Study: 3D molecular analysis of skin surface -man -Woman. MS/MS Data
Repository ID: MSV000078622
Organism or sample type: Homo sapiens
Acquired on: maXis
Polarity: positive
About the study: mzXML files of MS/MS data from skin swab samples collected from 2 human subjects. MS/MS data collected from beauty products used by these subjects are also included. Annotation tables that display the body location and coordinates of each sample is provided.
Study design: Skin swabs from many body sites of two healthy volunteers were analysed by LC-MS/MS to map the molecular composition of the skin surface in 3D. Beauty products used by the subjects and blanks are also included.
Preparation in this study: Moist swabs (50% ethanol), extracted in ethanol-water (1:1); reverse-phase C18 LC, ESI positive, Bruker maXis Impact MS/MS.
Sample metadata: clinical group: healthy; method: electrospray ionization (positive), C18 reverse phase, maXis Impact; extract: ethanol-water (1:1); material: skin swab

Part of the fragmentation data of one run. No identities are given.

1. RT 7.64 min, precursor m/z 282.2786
243.234	999
123.121	324
153.167	278
265.190	272
225.211	267
95.099	255
139.108	250
265.255	221
156.155	204
249.099	193
244.227	182
125.132	170
200.020	159
145.098	153
243.792	148
261.241	136
282.275	131
262.871	79
243.300	74
104.856	68

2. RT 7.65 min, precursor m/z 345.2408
345.241	999
163.071	146
233.075	132
315.142	125
341.022	118
181.162	113
132.961	111
233.217	111
130.121	108
274.191	97
154.179	66
339.234	38
299.195	35

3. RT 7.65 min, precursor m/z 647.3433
647.342	999
590.491	155
645.395	123
367.179	111
231.207	93
351.186	91
529.381	91
543.388	91
321.249	87
171.073	85
287.130	85
644.382	85
337.090	83
528.379	83
637.956	83
645.434	83
280.186	81
562.376	81
627.417	81
264.730	79
396.340	79
265.095	75

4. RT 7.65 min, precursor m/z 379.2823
379.283	999
159.121	130
335.148	130
77.010	126
175.103	123
290.171	123
253.187	116
232.076	109
241.843	92
293.187	89
377.730	85
323.210	82
373.226	68
337.090	61
284.769	55
355.143	48
288.732	20

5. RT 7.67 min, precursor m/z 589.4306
589.427	999
587.401	94
515.346	75
278.183	69
131.099	63
417.306	62
195.126	59
298.217	56
460.291	56
150.047	54
351.667	54
359.228	54
364.331	54
385.192	51
411.361	47
286.154	45
485.159	45
430.385	44
380.272	43
545.027	43
569.391	41
287.208	40

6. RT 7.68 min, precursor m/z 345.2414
345.238	999
105.037	132
127.043	125
263.810	110
239.893	98
343.127	98
298.238	96
325.213	92
163.074	89
280.205	87
326.276	83
300.186	72
319.218	69
329.242	65
308.149	63
305.722	58
326.229	54
328.285	54
328.325	25

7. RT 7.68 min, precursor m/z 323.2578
285.282	999
321.239	974
271.715	797
227.973	771
177.165	708
213.907	708
278.212	670
123.118	645
123.085	556
283.131	556
277.206	544
277.241	544
282.198	544
317.190	544
321.148	544
139.107	531
162.130	518
145.100	506
279.236	493
91.053	455
242.208	455
304.210	455

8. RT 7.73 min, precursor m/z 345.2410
345.237	999
163.079	789
168.097	491
105.029	412
164.075	412
185.154	394
303.234	368
299.184	324
342.100	315
316.298	298
326.284	298
110.067	280
343.209	263
277.169	237
338.201	228
168.185	158
326.309	158
343.264	158
338.230	140
169.180	53

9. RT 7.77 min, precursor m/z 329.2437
239.232	999
259.169	957
290.052	935
311.295	935
286.295	850
309.153	723
95.080	680
269.246	680
326.923	425
280.982	404
220.040	340
276.062	319

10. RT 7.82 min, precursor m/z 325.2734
325.269	999
308.188	241
323.259	191
111.112	182
285.295	182
307.262	177
311.291	173
137.126	164
220.782	159
279.226	118
282.248	59

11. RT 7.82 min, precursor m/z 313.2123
313.210	999
105.035	260
135.118	233
165.122	233
191.151	201
295.080	201
149.058	196
239.289	160
162.097	150
308.243	146
249.215	141
267.222	141
108.874	128
233.223	128
213.165	96
254.966	82
221.001	27

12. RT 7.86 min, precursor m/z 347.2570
347.255	999
159.079	98
278.955	96
241.209	94
345.281	92
259.253	86
301.212	86
277.182	84
299.898	82
323.934	71
334.956	71
307.183	67
307.246	63
345.241	63
319.294	59
210.163	57
207.907	50

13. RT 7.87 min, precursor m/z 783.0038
783.005	999
716.449	343
779.545	294
746.432	259
270.117	250
781.503	223
752.420	219
515.353	210
738.460	210
780.031	205
780.511	205
781.456	205
337.192	201
485.283	201
402.223	192
746.959	187
747.934	183
128.109	178
370.306	178
738.811	174
375.217	170
717.468	170

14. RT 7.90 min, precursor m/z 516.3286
514.766	999
513.457	838
513.955	438
514.472	407
513.761	392
137.165	377
462.469	377
475.998	377
507.898	369
376.354	361
221.274	346
257.236	346
301.204	338
470.444	338
476.503	338
496.466	338
257.303	330
371.324	330
505.434	330
507.436	315
332.217	307
499.477	307

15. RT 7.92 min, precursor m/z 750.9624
716.761	999
717.267	783
718.281	508
672.708	324
615.627	302
699.763	302
718.756	281
297.257	275
141.145	270
348.420	270
457.522	270
733.754	265
748.739	254
744.829	232
296.232	221
435.476	221
735.750	221
736.815	221
748.804	221
439.411	216
673.219	211
715.193	211

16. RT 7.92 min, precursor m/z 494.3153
359.368	999
476.489	738
492.186	706
315.381	673
470.834	608
471.842	608
177.184	565
360.384	565
426.483	565
189.085	532
423.127	532
317.339	521
363.093	478
471.164	478
454.529	467
482.811	467
384.372	456
492.513	456
256.022	413
325.343	413
369.401	402
281.271	391

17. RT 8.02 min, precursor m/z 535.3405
535.342	999
533.389	630
533.347	577
532.361	407
498.288	361
251.041	353
465.336	353
311.229	346
401.281	346
459.668	338
389.256	323
219.200	315
497.276	315
419.317	307
256.233	300
182.848	292
223.140	292
279.217	292
465.868	292
500.331	292
263.911	284
493.317	261

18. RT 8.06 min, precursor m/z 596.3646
562.368	999
562.870	760
563.371	312
563.883	176
457.113	114
396.956	93
234.865	92
561.462	90
217.116	86
469.429	86
577.430	84
592.830	84
594.485	82
281.037	81
530.395	81
563.235	81
407.337	77
573.857	77
141.163	75
368.363	73
294.279	68
540.338	68

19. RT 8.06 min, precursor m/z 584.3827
584.381	999
540.865	106
203.759	96
344.767	91
538.336	91
541.356	91
581.382	89
582.411	88
495.296	86
582.361	83
457.334	79
548.341	79
581.891	79
152.902	76
573.388	71
582.534	71
240.231	69
398.381	69
461.280	69
582.380	69
229.163	67
421.249	67

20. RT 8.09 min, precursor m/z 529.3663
526.328	999
527.333	823
496.331	658
526.836	477
527.827	472
518.363	407
388.292	301
496.837	286
327.241	251
337.105	241
417.244	236
417.735	236
358.691	231
401.259	231
463.682	231
492.793	231
526.689	231
437.223	226
225.266	216
508.464	216
520.627	216
525.817	211

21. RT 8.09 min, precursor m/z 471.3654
471.371	999
239.180	345
323.813	345
431.391	309
252.878	301
453.317	301
313.263	294
320.729	264
419.246	264
127.108	257
199.132	250
283.177	242
408.793	228
327.214	220
469.336	206
402.168	162
442.270	118

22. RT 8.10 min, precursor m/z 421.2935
421.290	999
419.305	181
166.090	164
418.141	110
203.926	105
263.746	95
334.213	93
414.344	93
141.972	91
384.948	86
255.081	78
301.869	78
419.252	78
250.124	73
307.260	73
415.767	66
237.186	61
365.320	47
407.859	47
102.929	44
209.080	42
177.227	15

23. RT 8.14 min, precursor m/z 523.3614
523.358	999
521.346	216
521.228	58
333.910	57
459.113	56
324.277	54
454.875	51
205.084	48
235.127	47
479.346	46
267.109	45
421.394	44
329.245	42
488.527	42
502.354	42
511.482	41
211.093	40
313.268	40
391.134	40
447.342	40
480.338	40
298.857	39

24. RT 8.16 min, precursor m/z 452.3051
452.301	999
329.182	53
269.276	28
449.006	26
441.815	25
449.834	25
307.165	24
441.311	24
266.169	22
276.148	21
187.138	20
340.204	20
437.341	20
173.072	20
357.329	20
245.228	19
381.301	19
442.321	19
279.186	18
450.325	18
450.779	18
351.249	18

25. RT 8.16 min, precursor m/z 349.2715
349.270	999
253.833	100
347.216	87
306.245	85
347.177	85
264.758	83
255.122	81
347.247	77
131.177	73
308.268	69
347.231	64
345.698	62
332.881	60
219.067	58
347.287	54
241.236	42
265.153	42
174.965	29
308.243	27

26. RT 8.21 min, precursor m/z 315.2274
271.259	999
137.126	888
150.142	851
313.370	833
291.722	796
221.164	777
313.201	777
115.072	740
272.262	740
112.917	721
277.218	703
273.272	666
274.075	296

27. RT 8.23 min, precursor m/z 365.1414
226.952	999
282.923	484
329.996	474
345.938	422
363.302	402
244.175	391
357.682	391
291.967	350
334.306	340
207.023	319
363.170	319
267.306	299
158.970	288
243.097	268
363.271	227
312.074	206
188.144	103

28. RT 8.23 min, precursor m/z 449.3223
449.323	999
381.284	169
447.309	146
259.018	99
446.672	95
136.937	93
386.886	93
243.116	91
413.362	89
385.279	84
431.339	82
287.218	78
307.772	78
269.161	70
383.211	64
303.228	51
398.327	45
445.046	41
261.014	27

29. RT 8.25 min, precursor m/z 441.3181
441.319	999
439.339	406
439.314	325
149.137	299
225.151	254
421.316	254
166.085	238
135.057	228
425.369	228
193.999	223
328.235	218
144.090	208
364.779	198
423.132	198
425.331	198
191.195	193
179.174	188
327.233	188
409.310	183
439.421	177
183.106	172
199.145	167

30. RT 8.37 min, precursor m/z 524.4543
507.416	999
387.250	752
508.427	663
521.372	633
256.810	544
117.090	514
254.214	504
205.115	465
365.255	455
299.349	445
169.069	415
522.174	415
457.290	376
514.354	376
252.870	366
436.826	366
148.019	346
313.304	346
509.423	326
422.294	307
438.217	307
455.245	287

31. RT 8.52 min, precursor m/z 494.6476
487.333	999
465.293	945
209.115	892
241.132	892
184.891	785
488.256	785
423.895	767
424.375	732
489.809	732
158.957	713
224.158	713
419.367	713
452.375	696
425.322	678
442.331	678
424.900	660
430.919	624
478.380	624
176.824	607
362.933	607
353.873	589
154.068	571

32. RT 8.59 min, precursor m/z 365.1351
365.137	999
226.954	177
363.290	91
250.717	74
252.877	59
243.108	56
363.178	56
287.712	54
161.066	52
298.837	50
158.963	47
352.665	44
232.176	42
151.909	37
209.014	37
155.058	35
362.166	32
279.700	31
183.055	27
363.333	23
287.155	20

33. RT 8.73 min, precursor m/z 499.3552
362.927	999
499.358	841
496.811	765
496.317	748
497.328	549
226.950	491
430.908	473
373.211	368
488.360	333
199.085	327
166.087	321
402.289	321
497.820	310
456.808	304
227.970	298
351.189	298
458.333	298
477.499	298
496.943	292
358.266	286
298.163	280
343.215	280

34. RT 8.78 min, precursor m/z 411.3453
411.344	999
204.825	65
349.305	56
265.803	54
159.111	49
164.966	49
214.091	49
223.051	46
346.880	45
311.274	44
409.355	44
302.267	43
324.919	42
371.171	41
406.381	41
383.130	39
364.054	37
163.153	36
340.676	36
292.134	34
343.260	34
409.182	34

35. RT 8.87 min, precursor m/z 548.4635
548.462	999
546.672	264
142.937	250
298.344	231
543.350	221
516.349	217
151.112	207
531.423	184
546.384	184
158.960	179
299.183	174
433.337	160
300.165	151
460.294	151
479.340	146
481.193	146
546.272	146
546.439	146
545.360	141
504.388	132
312.327	122
268.867	118

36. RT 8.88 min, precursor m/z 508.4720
243.156	999
281.271	827
505.354	827
226.946	810
280.261	723
387.156	723
270.233	706
258.243	620
471.372	586
508.466	551
145.976	534
471.787	534
483.348	465
372.156	448
505.283	379
506.299	276
257.150	224
266.243	224
319.807	103

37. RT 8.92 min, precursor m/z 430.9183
226.949	999
194.992	236
80.880	220
263.122	220
360.326	193
366.160	193
429.275	185
227.946	177
228.966	173
429.246	173
294.940	161
429.310	153
158.963	150
171.114	134
190.156	118
311.291	102
362.921	94
365.133	90
411.362	87
202.102	59
201.923	43

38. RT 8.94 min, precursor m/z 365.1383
365.133	999
158.962	193
226.952	103
248.838	79
363.251	76
252.883	70
363.280	64
241.889	63
300.352	63
363.200	63
245.194	58
269.269	58
275.980	55
270.712	52
349.200	52
226.893	51
293.145	46
357.216	46
227.961	42
159.966	40
227.796	40
322.991	40

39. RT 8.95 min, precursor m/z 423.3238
423.322	999
140.959	290
184.163	262
226.950	262
284.919	241
218.905	234
347.247	170
383.290	170
421.165	142
287.907	135
354.273	128
317.389	99
322.087	85
421.239	78
335.924	42

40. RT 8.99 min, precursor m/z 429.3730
429.374	999
226.951	273
427.308	104
175.111	89
362.932	81
159.120	71
163.113	70
205.247	68
158.971	66
132.086	64
143.080	64
203.168	63
151.145	60
134.949	59
254.205	59
287.280	59
426.276	58
89.899	56
169.096	55
227.953	55
275.925	55
283.226	55

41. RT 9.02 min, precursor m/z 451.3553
451.360	999
261.022	320
226.968	307
300.284	282
377.120	282
436.374	275
352.789	263
259.026	237
412.333	230
449.422	192
366.132	186
408.780	186
449.303	186
436.403	173
449.379	147
166.055	141
424.100	128
353.814	122
268.305	38
329.359	38

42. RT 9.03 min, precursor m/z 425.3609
425.359	999
222.967	65
271.194	65
105.048	61
226.950	58
277.964	56
373.256	56
236.016	48
423.337	48
423.370	48
143.006	44
423.227	44
282.108	43
239.185	42
275.035	38
421.836	38
359.908	37
329.109	29
187.106	28
135.115	24
422.772	22
416.420	20

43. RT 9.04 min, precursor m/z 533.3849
533.381	999
531.863	560
531.344	356
359.209	234
121.097	214
139.105	200
226.938	200
465.219	200
516.487	185
349.275	180
148.933	175
223.125	171
496.270	171
498.876	171
365.145	166
409.798	166
334.216	156
530.383	151
131.882	146
226.959	132
523.927	122
425.810	117

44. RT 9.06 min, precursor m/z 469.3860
469.382	999
467.374	95
401.298	93
261.137	89
454.887	89
215.041	87
439.329	79
237.903	75
252.873	75
374.910	73
467.285	73
392.008	71
440.343	69
268.969	67
442.924	67
226.949	63
467.250	59
401.327	51
467.348	51
349.434	47
439.754	28

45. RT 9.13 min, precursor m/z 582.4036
582.400	999
272.204	104
174.941	92
447.908	87
579.911	84
516.906	77
238.908	76
291.233	76
537.946	74
578.896	72
512.396	69
158.965	67
430.909	67
511.274	67
549.334	66
365.137	64
252.876	62
579.474	62
580.357	62
469.353	61
498.129	61
443.008	59

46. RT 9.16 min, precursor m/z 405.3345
405.331	999
200.966	344
134.028	312
269.217	312
368.334	274
403.316	274
226.953	267
362.297	261
268.098	235
403.280	223
246.079	197
362.975	191
338.111	165
187.026	95

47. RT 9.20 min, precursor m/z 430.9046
226.951	999
362.930	447
294.942	377
158.963	353
261.151	175
295.246	172
243.033	168
227.958	161
235.121	161
429.383	158
126.962	151
231.171	135
393.316	124
158.104	118
309.284	118
415.261	114
411.441	108
90.980	104
159.969	104
416.998	101
429.334	101
148.921	98

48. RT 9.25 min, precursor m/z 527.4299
527.422	999
158.965	157
506.486	112
395.348	107
216.912	104
450.317	104
525.447	104
226.957	101
262.711	91
294.939	85
525.241	85
365.124	83
525.812	83
383.311	77
450.752	75
524.325	72
384.235	69
525.323	67
252.866	59
345.955	59
280.351	29
525.611	16

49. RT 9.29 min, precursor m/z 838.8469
226.947	999
702.866	578
362.935	543
294.925	382
771.849	330
801.509	300
803.516	269
746.439	265
600.504	252
835.980	239
447.334	235
770.843	226
384.023	221
836.786	221
819.790	209
812.790	204
819.500	200
227.953	195
220.931	191
406.809	191
498.895	187
703.845	187

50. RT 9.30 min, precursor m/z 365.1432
226.949	999
355.663	819
158.966	666
161.009	610
139.930	555
363.165	527
263.822	514
294.932	458
105.031	444
197.977	444
184.885	388
252.022	305
227.084	208
280.008	153

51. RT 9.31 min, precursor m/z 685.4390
685.443	999
685.436	954
396.964	481
634.388	376
482.832	360
466.884	353
311.294	330
469.132	330
457.241	323
252.872	315
248.869	308
406.948	308
543.925	308
301.210	300
114.023	293
682.335	293
243.929	285
363.927	285
147.077	270
683.364	270
273.208	263
537.104	263

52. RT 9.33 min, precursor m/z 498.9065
226.950	999
226.889	227
463.691	198
94.977	194
496.406	179
497.311	179
362.319	172
362.929	172
201.067	165
455.299	165
195.137	161
251.255	157
402.804	154
293.983	146
350.983	146
227.956	139
363.901	139
480.426	139
482.435	139
142.173	135
158.959	128
439.312	128

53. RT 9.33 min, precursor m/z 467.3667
467.367	999
429.371	611
430.377	611
465.312	367
411.353	316
331.890	309
371.293	309
465.356	302
310.150	288
465.200	288
271.196	280
158.807	273
465.391	273
302.833	259
336.037	223
264.917	216
379.922	194
352.787	180
462.885	180
175.107	165
329.245	165
430.917	158

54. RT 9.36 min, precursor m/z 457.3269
455.325	999
418.876	512
314.364	500
439.341	359
203.885	282
265.870	218
227.159	192

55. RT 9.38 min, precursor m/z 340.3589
338.103	999
211.121	412
271.111	386
338.174	377
268.254	368
338.345	289
282.274	280
276.806	53

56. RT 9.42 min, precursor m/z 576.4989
164.917	999
576.493	798
493.716	347
263.163	333
335.150	312
435.078	312
293.161	305
536.264	305
210.926	298
573.411	291
533.296	284
193.879	243
333.189	236
164.072	222
226.954	222
397.944	215
114.042	208
366.128	208
573.447	208
481.258	201
574.420	187
365.147	180

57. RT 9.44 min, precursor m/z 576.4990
164.918	999
574.406	143
119.094	129
210.920	129
121.913	121
511.274	121
507.293	112
556.676	112
511.241	110
235.121	107
554.003	104
548.866	102
306.892	93
365.136	93
505.394	93
79.952	91
163.125	91
237.105	91
322.157	88
511.309	85
572.205	82
573.458	82

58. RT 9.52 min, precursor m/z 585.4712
585.473	999
582.943	128
461.318	111
107.965	103
382.041	103
583.327	101
583.580	98
203.165	91
421.277	86
504.754	86
317.160	83
226.953	81
362.924	81
502.922	81
457.368	73
583.458	73
421.763	58
525.388	55
516.113	53
564.626	43

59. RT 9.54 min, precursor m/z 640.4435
640.446	999
637.952	150
638.471	110
245.116	73
623.046	65
633.107	63
637.530	62
121.016	58
637.647	58
637.742	57
621.953	56
638.540	53
117.096	49
574.627	49
637.361	49
249.089	48
340.308	48
632.145	48
465.223	47
574.379	47
357.931	46
630.955	45

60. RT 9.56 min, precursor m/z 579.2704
210.922	999
164.917	778
280.276	576
577.384	576
576.392	528
430.906	480
212.923	461
166.916	451
261.006	451
533.317	451
238.946	423
545.883	423
262.852	403
272.974	403
142.935	394
442.875	394
391.379	384
182.930	355
365.138	355
577.457	346
512.838	326
232.213	317

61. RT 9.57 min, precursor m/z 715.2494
232.907	999
164.917	734
647.247	380
712.282	374
697.481	353
430.906	340
175.159	333
711.773	306
648.253	299
300.890	279
365.134	279
712.819	279
713.510	279
713.467	272
389.189	265
442.863	265
559.344	265
622.406	265
445.862	258
144.917	251
307.909	251
334.296	251

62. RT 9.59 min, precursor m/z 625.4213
625.416	999
622.403	650
488.873	480
226.949	441
623.433	387
622.884	372
369.234	348
623.476	341
362.929	333
608.895	333
623.877	333
567.276	325
583.648	325
609.897	325
623.370	317
134.971	302
622.322	294
340.366	286
270.975	271
602.351	271
290.138	263
365.131	263

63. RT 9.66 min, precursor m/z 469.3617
469.361	999
261.156	326
333.164	294
466.369	224
467.548	219
467.299	198
312.204	187
315.257	176
467.509	166
218.814	112
263.845	80
